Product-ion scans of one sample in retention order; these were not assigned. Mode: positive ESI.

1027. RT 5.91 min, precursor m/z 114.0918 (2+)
mz,intensity
114.0917,100
68.0503,46
96.0812,8
69.0707,7
79.0548,5
70.0658,5
97.0117,5
71.0330,5
86.0970,3
96.0452,2
96.0643,2

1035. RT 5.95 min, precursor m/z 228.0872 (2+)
mz,intensity
228.0869,100
136.0759,24
182.0789,16
152.0709,13
138.0549,10
108.0813,9
210.0765,8
182.1179,8
210.1133,4
182.0960,4
153.0787,3
70.0662,3
164.0709,3
95.0612,2
164.1068,2
116.0713,2
108.0453,1
81.0709,1
75.7691,1
86.3603,1
69.0344,1

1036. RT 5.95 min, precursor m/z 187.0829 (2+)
mz,intensity
115.0505,100
144.0769,54
99.0558,15
170.0563,15
169.0499,15
187.0800,9
97.0290,8
125.0238,7
145.0690,6
151.0392,6
145.0975,6
169.0977,4
128.0707,4

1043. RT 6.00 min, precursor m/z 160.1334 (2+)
mz,intensity
100.0763,100
160.1334,17
114.0917,10

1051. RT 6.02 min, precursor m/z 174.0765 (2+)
mz,intensity
128.0709,100
174.0766,35
114.0555,27
156.0656,14
69.0343,12
86.0608,11
156.1019,10
128.1069,10
87.0448,9
100.0763,6
60.0454,6
146.0604,5
97.0294,4

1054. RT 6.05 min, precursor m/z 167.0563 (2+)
mz,intensity
140.0343,100
94.0293,30
104.0136,20
78.0346,11
122.0240,11
110.0354,5
66.0347,5

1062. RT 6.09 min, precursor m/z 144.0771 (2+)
mz,intensity
115.0506,100
98.0606,43
70.0660,17
144.0779,7

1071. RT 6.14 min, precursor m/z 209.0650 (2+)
mz,intensity
209.0657,100
149.1078,16
114.0919,16
110.0720,14
69.0345,12
70.0660,7
163.1239,7
99.0445,7
117.0547,6
181.1096,5
191.0832,5
136.0875,4
84.0688,4
80.4547,4
150.1163,4
80.4008,4
82.0536,4
64.4147,4
87.9208,4
83.0611,4
77.9400,4
70.9151,4

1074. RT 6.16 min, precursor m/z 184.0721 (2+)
mz,intensity
167.0453,100
140.0343,24
124.0757,11
138.0551,8
94.0293,7
166.0865,6
166.0503,6
138.0920,5

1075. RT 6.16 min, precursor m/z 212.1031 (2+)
mz,intensity
110.0718,100
156.0771,53
166.0985,37
109.0766,37
58.0660,23
103.0395,21
72.0815,21
85.0292,20
123.0115,16
96.0690,15
90.0921,14
95.0611,13
194.0918,13
83.0612,13
93.0452,11
168.1128,9
68.0503,7
170.0922,7
88.0763,6
57.0343,6
153.0655,5

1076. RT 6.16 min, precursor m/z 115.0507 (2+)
mz,intensity
115.0506,100
73.0404,3
82.6534,1
79.1741,1
86.3707,1
69.0707,1
72.0453,1
86.5386,1
88.0402,1
82.6965,1
131.9292,1
104.6615,1
94.8763,1
72.6447,1
79.2000,1
86.4528,1
79.0991,1
96.2341,1
86.4992,1
79.1228,1
104.6376,1
82.6479,1

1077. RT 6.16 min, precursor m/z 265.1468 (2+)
mz,intensity
247.1370,100
201.1317,40
229.1264,38
219.1420,22
265.1499,18
87.0322,8
86.0971,6

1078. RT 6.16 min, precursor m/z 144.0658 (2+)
mz,intensity
115.0506,100
98.0606,49
144.0655,20
70.0659,15

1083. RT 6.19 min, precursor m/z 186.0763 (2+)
mz,intensity
144.0657,100
186.0762,78
56.0504,43
98.0606,34
116.0709,26
126.0551,24
81.0342,20
112.0760,17
70.0659,15
96.0814,12
140.0705,9
60.0453,9
158.0814,8
127.0391,8
53.0395,8
55.0551,6
55.0187,5

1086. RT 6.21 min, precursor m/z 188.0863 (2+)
mz,intensity
170.0813,100
116.0543,39
84.0451,28
145.0809,25
115.0505,24
128.0708,20
96.0814,16
142.0864,14
124.0761,11
56.0503,9
171.0594,9
152.0710,9
111.0443,8
144.0774,7
60.0453,6
142.0327,6
83.0502,5
100.0592,5
112.0762,4
70.0660,4
68.0503,4

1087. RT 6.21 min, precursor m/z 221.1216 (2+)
mz,intensity
221.1216,100
90.0555,60
203.1109,48
91.0589,31
185.1002,25
116.0345,5
95.0499,4
97.0289,4
185.0825,4
175.1162,4
79.0552,3
155.0698,3
117.0377,3
79.1371,3
143.0894,3
82.6239,3
125.0798,3
104.0791,3
68.0585,3
59.0499,3
98.0243,3
64.4186,2

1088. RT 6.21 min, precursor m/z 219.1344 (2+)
mz,intensity
72.0816,100
74.0608,42
173.1284,31
86.0972,28
219.1350,27
60.0452,19
132.1028,16
55.0552,16
118.0866,12
201.1275,11
56.0503,9
120.0656,5

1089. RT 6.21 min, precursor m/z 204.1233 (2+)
mz,intensity
186.0763,100
158.1178,94
144.0657,37
56.0504,24
204.1235,17
98.0606,13
112.1123,11
116.0710,11
70.0659,9
158.0822,7
126.0553,7
81.0344,5
186.1130,5
69.0708,4
96.0814,4

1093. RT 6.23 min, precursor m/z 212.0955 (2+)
mz,intensity
212.0954,100
110.0718,51
156.0771,25
166.0981,17
83.0611,6
109.0767,6
103.0397,6
194.0917,5
58.0661,5
93.0454,5
95.0610,4
72.0817,4
85.0291,3
96.0689,3
90.0920,3
123.0113,3

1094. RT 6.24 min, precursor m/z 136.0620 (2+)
mz,intensity
136.0621,100
119.0356,10
94.0403,2
92.0250,1

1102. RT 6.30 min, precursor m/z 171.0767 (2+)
mz,intensity
171.0764,100
96.0688,29
125.0712,21
95.0611,10
97.0767,6
125.1076,5
153.0663,2
89.0715,2
72.0452,2
156.0638,2
58.0661,2
81.0456,1

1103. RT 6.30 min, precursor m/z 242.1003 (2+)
mz,intensity
242.1001,100
224.0901,7
112.0376,4
83.0609,4
153.0520,3
152.0705,3
196.0958,2
134.0602,1
113.0599,1
80.0005,1
182.0818,1
206.0797,1
96.2172,1
76.6765,1
138.0547,1
96.0230,1
121.7794,1
150.0545,1
79.9956,1
94.0655,1
87.6061,1
80.1502,1

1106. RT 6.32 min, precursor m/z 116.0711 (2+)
mz,intensity
116.0710,100
70.0659,34
98.0606,30
55.0187,14
55.0551,6
56.0503,2
79.7704,1
87.1848,1

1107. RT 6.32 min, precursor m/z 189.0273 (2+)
mz,intensity
118.0867,100
72.0816,74
143.1181,43
189.0268,28
171.0853,9
55.0553,7
172.0611,7

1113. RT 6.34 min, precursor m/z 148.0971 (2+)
mz,intensity
131.0705,100
113.0601,66
67.0552,36
130.0870,33
85.0655,27
69.0708,13
102.0558,12
95.0498,10
88.0399,9
86.7478,9
121.7796,9
82.9215,9
76.0182,8
90.7788,8
82.8935,8
86.7417,8
79.3598,8
86.7346,7
107.8701,7
79.3826,7
72.8825,6
76.1265,6

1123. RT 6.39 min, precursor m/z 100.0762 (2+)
mz,intensity
100.0763,100
56.0504,10
82.0660,4
72.0816,3
55.0552,3
83.0864,2
84.0630,1
77.0098,1
80.4712,1
58.0662,1
84.0449,1
96.2289,1
77.1103,1
70.9587,1
76.9987,1
87.9553,1
76.9827,1
80.4452,1
96.2226,1
107.8826,1
73.9323,1
73.8656,1

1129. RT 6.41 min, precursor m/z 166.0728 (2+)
mz,intensity
166.0726,100
149.0460,13
124.0508,7
110.0716,4
120.0812,2
151.0629,1
107.0245,1
79.0299,1
96.0561,1
94.0408,1
69.0457,1
142.0619,1
55.0300,1

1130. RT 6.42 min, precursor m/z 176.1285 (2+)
mz,intensity
130.1229,100
176.1284,37
130.0866,33
130.0655,16
70.0660,14
112.1126,10
158.0818,9
88.0763,7
85.0655,7
74.0608,7
71.0501,7
134.0811,7
112.0762,6
56.0505,6

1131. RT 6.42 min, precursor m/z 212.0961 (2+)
mz,intensity
212.0954,100
110.0718,95
156.0771,53
166.0979,40
83.0611,13
194.0945,11
93.0454,8
95.0611,6
126.0554,4

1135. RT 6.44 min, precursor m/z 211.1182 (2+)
mz,intensity
99.0447,100
117.0550,72
69.0344,60
135.0654,52
57.0344,47
211.1180,31
81.0342,28
193.0958,16
71.0500,14
73.0293,12
71.0136,11
59.0500,9
53.0395,5
101.0604,5

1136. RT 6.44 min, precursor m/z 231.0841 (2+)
mz,intensity
231.0844,100
158.0967,59
88.0764,37
214.0865,28
188.0710,20
143.0732,18
130.0655,13
213.1238,12
84.0815,10
168.0809,9
168.1387,6
123.0921,5
144.0809,5
74.0247,3
118.0660,3
154.0657,3
156.0816,3
58.0662,3
146.0605,3
185.1651,2

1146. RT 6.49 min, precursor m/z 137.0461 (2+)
mz,intensity
137.0462,100
110.0354,8
119.0358,4
120.0397,3
94.0408,2
55.0300,2
82.0407,1
79.7351,1
87.1468,1
107.8736,1
76.3792,1
76.4091,1
153.2054,1
131.3505,1
73.2304,1
79.7670,1
95.6841,1
67.0299,1
121.7760,1

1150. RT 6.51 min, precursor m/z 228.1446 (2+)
mz,intensity
135.0655,100
117.0551,76
211.1178,75
99.0446,62
69.0343,47
57.0344,42
81.0341,30
193.1076,27
210.0760,17
175.0971,12
210.1124,7
182.0930,6
71.0499,6
59.0500,6
73.0291,5
112.0512,5
86.3593,5
154.1057,5
87.3212,4
107.8757,4
132.1204,4
107.0175,4

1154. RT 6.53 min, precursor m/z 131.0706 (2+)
mz,intensity
113.0601,100
131.0718,73
67.0551,70
85.0655,46
95.0498,42
69.0708,28
71.0498,12
76.2088,6
86.9531,6
57.0708,5
105.2285,5
83.1339,5
79.5208,4
91.0587,4
76.2042,4
79.5560,4
79.4984,4
83.0501,4

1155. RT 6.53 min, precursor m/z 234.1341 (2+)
mz,intensity
188.1283,100
234.1334,76
99.0446,53
190.1076,33
216.1235,30
118.0863,23
69.0342,19
72.0815,13
170.1176,11
144.1020,10
111.0446,9
124.0397,8
153.0552,8
79.1889,7
199.0606,7
144.9939,6
86.5537,6
70.0660,4

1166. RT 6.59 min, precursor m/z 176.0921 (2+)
mz,intensity
130.1230,100
130.0866,35
158.0814,27
176.0922,16
112.1126,14
112.0761,13
70.0660,10
86.0608,9
55.0552,6
84.0814,6
88.0764,5
56.0505,4

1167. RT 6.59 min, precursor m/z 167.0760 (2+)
mz,intensity
167.0760,100
140.0343,57
94.0294,19
150.0501,13
104.0136,10
78.0346,7
125.0546,5
122.0241,3
66.0346,3
124.0508,2

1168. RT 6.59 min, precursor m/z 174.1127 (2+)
mz,intensity
114.0554,100
174.1129,37
156.0656,32
156.1020,30
86.0607,17
87.0448,15
128.0709,12
88.0763,11
128.1072,10
97.0290,10
60.0453,10
132.0659,8
96.0451,8
138.0913,7
68.0502,6

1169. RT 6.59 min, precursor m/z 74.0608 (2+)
mz,intensity
74.0608,100
56.0504,84
57.0344,36

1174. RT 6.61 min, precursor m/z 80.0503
mz,intensity
80.0503,100
53.0395,2

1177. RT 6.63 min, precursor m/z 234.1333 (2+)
mz,intensity
188.1283,100
234.1334,94
99.0447,60
190.1075,43
216.1231,38
118.0866,37
69.0342,21
72.0816,19
144.1020,15
100.0761,12
170.1177,11
126.0916,10
55.0552,5
124.0400,5
144.9932,5
56.0504,5
217.1064,5
111.0447,5
69.0707,4

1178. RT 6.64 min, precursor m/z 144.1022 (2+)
mz,intensity
98.0970,100
144.1020,52
98.0606,48
56.0504,8
70.0659,8
81.0706,7
55.0552,7
55.0187,5

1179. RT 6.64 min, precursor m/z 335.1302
mz,intensity
335.1311,100
243.0847,2

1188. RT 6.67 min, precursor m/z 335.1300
mz,intensity
335.1311,100
243.0838,2

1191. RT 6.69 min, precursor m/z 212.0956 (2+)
mz,intensity
212.0950,100
110.0717,20
156.0770,11
166.0979,9
58.0661,5
72.0816,4
123.0115,3
83.0612,3
90.0920,2
126.0552,2
194.0922,2
57.0344,2
93.0455,2
100.0480,2
88.0763,1
87.0445,1
69.0343,1
171.0765,1
118.0582,1
95.0610,1
59.0500,1
168.0685,1

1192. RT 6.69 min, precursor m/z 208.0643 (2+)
mz,intensity
144.0657,100
98.0606,32
166.0534,13
56.0503,9
74.0244,8
68.0504,8
190.1086,6
99.0446,6
208.0630,5

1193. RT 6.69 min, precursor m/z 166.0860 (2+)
mz,intensity
149.0460,100
120.0811,68
124.0508,44
103.0548,13
107.0245,11
69.0455,8
142.0613,7
96.0562,7
94.0405,7
79.0298,5
55.0300,5
121.0514,4
67.0298,4

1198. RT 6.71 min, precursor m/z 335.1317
mz,intensity
335.1313,100
243.0848,3

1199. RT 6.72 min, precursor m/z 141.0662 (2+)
mz,intensity
95.0610,100
141.0659,53

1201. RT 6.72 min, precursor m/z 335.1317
mz,intensity
335.1313,100
243.0833,2

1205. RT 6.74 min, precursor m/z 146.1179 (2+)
mz,intensity
100.0763,100
100.1126,39
82.0659,16
146.1177,14
72.0815,6
84.0452,5
86.0608,4

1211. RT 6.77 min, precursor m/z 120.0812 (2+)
mz,intensity
120.0812,100
103.0548,35
93.0706,7
91.0550,5
95.0498,3
105.0451,2

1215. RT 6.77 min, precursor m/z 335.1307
mz,intensity
335.1314,100
243.0846,3

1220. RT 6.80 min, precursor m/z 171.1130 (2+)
mz,intensity
96.0689,100
125.0713,53
95.0611,33
97.0767,20
153.1022,4

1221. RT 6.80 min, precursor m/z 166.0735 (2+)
mz,intensity
120.0813,100
166.0726,23
103.0548,17
149.0461,4

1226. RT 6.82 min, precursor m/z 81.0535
mz,intensity
81.0536,100
53.0395,5
54.0428,1

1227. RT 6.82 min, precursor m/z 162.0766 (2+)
mz,intensity
144.0658,100
84.0452,56
102.0556,42
120.0662,21
74.0610,17
162.0775,17
116.0713,14
56.0504,12
106.0507,9
126.0560,8
72.0455,8
116.1081,6
60.0452,5

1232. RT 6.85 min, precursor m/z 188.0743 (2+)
mz,intensity
142.0687,100
188.0742,81
170.0808,11
85.0114,9
108.0812,8
111.0447,5
128.0708,5
60.0454,4

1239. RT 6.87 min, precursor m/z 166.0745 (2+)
mz,intensity
120.0812,100
103.0548,18

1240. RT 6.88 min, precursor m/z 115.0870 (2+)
mz,intensity
70.0660,100
115.0870,28
97.0766,6

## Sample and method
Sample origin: Homo sapiens
Instrument: Thermo Q Exactive HF hybrid Orbitrap
Sample: clinical group: not peanut allergic (tolerant); material: feces; allergic infant: Tolerant 8 yrs; chromatography: HILIC; SeQuant ZIC-pHILIC (150 x 2.1 mm,5um)
Title: Stool global metabolite levels in peanut allergy (Part 2)
Accession: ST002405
